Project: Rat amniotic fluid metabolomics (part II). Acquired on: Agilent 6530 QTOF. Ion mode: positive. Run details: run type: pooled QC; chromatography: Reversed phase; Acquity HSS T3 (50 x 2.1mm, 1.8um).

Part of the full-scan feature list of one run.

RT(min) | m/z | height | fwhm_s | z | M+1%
4.70 | 166.085 | 2.2e3 | 19 | - | -
4.71 | 251.071 | 8.8e3 | 9 | 1 | 14
4.72 | 202.048 | 4.6e3 | 7 | - | -
4.72 | 257.035 | 3.1e3 | 11 | - | -
4.72 | 129.979 | 2.8e3 | 3 | - | -
4.76 | 158.117 | 2.2e3 | 6 | - | -
4.77 | 181.086 | 2.5e3 | 6 | - | -
4.77 | 168.014 | 2.2e3 | 9 | - | -
4.79 | 105.034 | 2.0e3 | 8 | - | -
4.83 | 261.132 | 7.7e3 | 6 | 1 | 17
4.85 | 130.158 | 2.6e3 | 6 | - | -
4.85 | 143.106 | 2.1e3 | 10 | - | -
4.85 | 127.985 | 2.1e3 | 38 | - | -
4.87 | 190.050 | 4.7e3 | 10 | - | -
4.90 | 184.998 | 2.3e3 | 5 | - | -
4.91 | 228.063 | 1.0e4 | 5 | - | -
4.91 | 229.063 | 4.9e3 | 5 | - | -
4.93 | 158.996 | 2.2e3 | 6 | - | -
4.94 | 174.054 | 2.2e3 | 4 | - | -
4.94 | 151.037 | 2.1e3 | 38 | - | -
4.97 | 256.116 | 3.7e3 | 8 | - | -
4.98 | 234.133 | 7.7e3 | 7 | 1 | 15
4.98 | 136.544 | 2.1e3 | 8 | - | -
5.00 | 281.100 | 7.0e3 | 5 | 1 | 16
5.02 | 277.134 | 4.0e3 | 5 | - | -
5.02 | 129.979 | 3.3e3 | 18 | - | -
5.02 | 96.962 | 2.2e3 | 94 | - | -
5.03 | 329.111 | 3.4e3 | 8 | 1 | 22
5.04 | 166.086 | 3.1e3 | 15 | - | -
5.06 | 142.966 | 3.8e3 | 32 | - | -
5.06 | 197.080 | 2.2e3 | 6 | - | -
5.08 | 126.983 | 7.4e3 | 95 | - | -
5.09 | 143.034 | 2.3e3 | 27 | - | -
5.11 | 129.985 | 3.3e3 | 8 | - | -
5.11 | 184.998 | 2.2e3 | 10 | - | -
5.13 | 143.997 | 3.1e3 | 44 | - | -
5.13 | 132.004 | 3.7e3 | 30 | - | -
5.15 | 259.090 | 3.5e3 | 4 | 1 | 15
5.18 | 144.003 | 2.7e3 | 10 | - | -
5.18 | 143.968 | 2.3e3 | 16 | - | -
5.22 | 261.134 | 7.6e3 | 5 | 1 | 26
5.23 | 211.153 | 3.3e3 | 5 | - | -
5.26 | 161.072 | 2.0e3 | 6 | - | -
5.28 | 93.055 | 7.5e3 | 8 | 1 | 9
5.30 | 120.054 | 1.2e4 | 9 | - | -
5.30 | 274.084 | 2.6e3 | 8 | - | -
5.31 | 273.077 | 4.3e3 | 8 | - | -
5.31 | 182.997 | 3.3e3 | 3 | - | -
5.36 | 142.975 | 3.7e3 | 18 | - | -
5.38 | 144.006 | 2.8e3 | 12 | - | -
5.40 | 151.045 | 2.1e3 | 16 | - | -
5.42 | 181.090 | 5.4e3 | 5 | - | -
5.42 | 251.057 | 4.8e3 | 3 | - | -
5.43 | 182.994 | 4.1e3 | 6 | - | -
5.43 | 116.036 | 2.1e3 | 22 | - | -
5.43 | 149.013 | 2.0e3 | 16 | - | -
5.43 | 185.001 | 2.7e3 | 6 | - | -
5.44 | 126.992 | 7.6e3 | 18 | - | -
5.44 | 171.020 | 2.8e3 | 6 | - | -
5.45 | 170.028 | 9.2e3 | 12 | - | -
5.46 | 61.012 | 2.0e3 | 7 | - | -
5.47 | 295.155 | 2.3e3 | 4 | - | -
5.49 | 129.987 | 3.2e3 | 9 | - | -
5.49 | 86.099 | 2.7e3 | 113 | - | -
5.50 | 144.000 | 2.9e3 | 8 | - | -
5.51 | 185.003 | 2.2e3 | 3 | - | -
5.58 | 197.130 | 1.0e4 | 5 | 1 | 12
5.61 | 194.110 | 3.9e3 | 3 | - | -
5.62 | 216.066 | 2.5e3 | 6 | - | -
5.64 | 118.087 | 3.1e3 | 264 | 1 | 15
5.64 | 281.101 | 2.9e3 | 7 | - | -
5.64 | 537.504 | 2.5e3 | 12 | - | -
5.64 | 537.256 | 2.0e3 | 14 | 2 | 103
5.66 | 127.988 | 2.2e3 | 29 | - | -
5.68 | 159.001 | 2.9e3 | 28 | - | -
5.70 | 129.984 | 3.6e3 | 17 | - | -
5.71 | 212.087 | 2.1e3 | 6 | - | -
5.71 | 197.079 | 2.0e3 | 9 | - | -
5.72 | 132.103 | 5.3e3 | 200 | 1 | 13
5.74 | 184.998 | 2.3e3 | 6 | - | -
5.78 | 212.091 | 2.1e3 | 4 | - | -
5.78 | 334.140 | 5.8e3 | 5 | - | -
5.83 | 159.000 | 2.8e3 | 5 | - | -
5.84 | 85.044 | 2.1e3 | 32 | - | -
5.88 | 129.981 | 3.9e3 | 4 | - | -
5.89 | 170.991 | 2.1e3 | 29 | - | -
5.92 | 184.999 | 2.2e3 | 4 | - | -
6.01 | 305.158 | 5.2e3 | 9 | 1 | 18
6.03 | 423.261 | 2.0e3 | 11 | - | -
6.08 | 129.982 | 3.8e3 | 17 | - | -
6.10 | 379.193 | 3.4e3 | 4 | 1 | 21
6.11 | 379.197 | 3.2e3 | 5 | 1 | 22
6.11 | 149.005 | 2.2e3 | 56 | - | -
6.13 | 61.009 | 2.5e3 | 9 | - | -
6.14 | 143.999 | 3.1e3 | 33 | - | -
6.15 | 136.043 | 2.0e3 | 19 | - | -
6.17 | 184.994 | 2.3e3 | 5 | - | -
6.18 | 263.138 | 2.2e3 | 24 | 1 | 29
6.25 | 162.539 | 3.2e3 | 7 | 2 | 25
6.26 | 142.022 | 2.1e3 | 6 | - | -
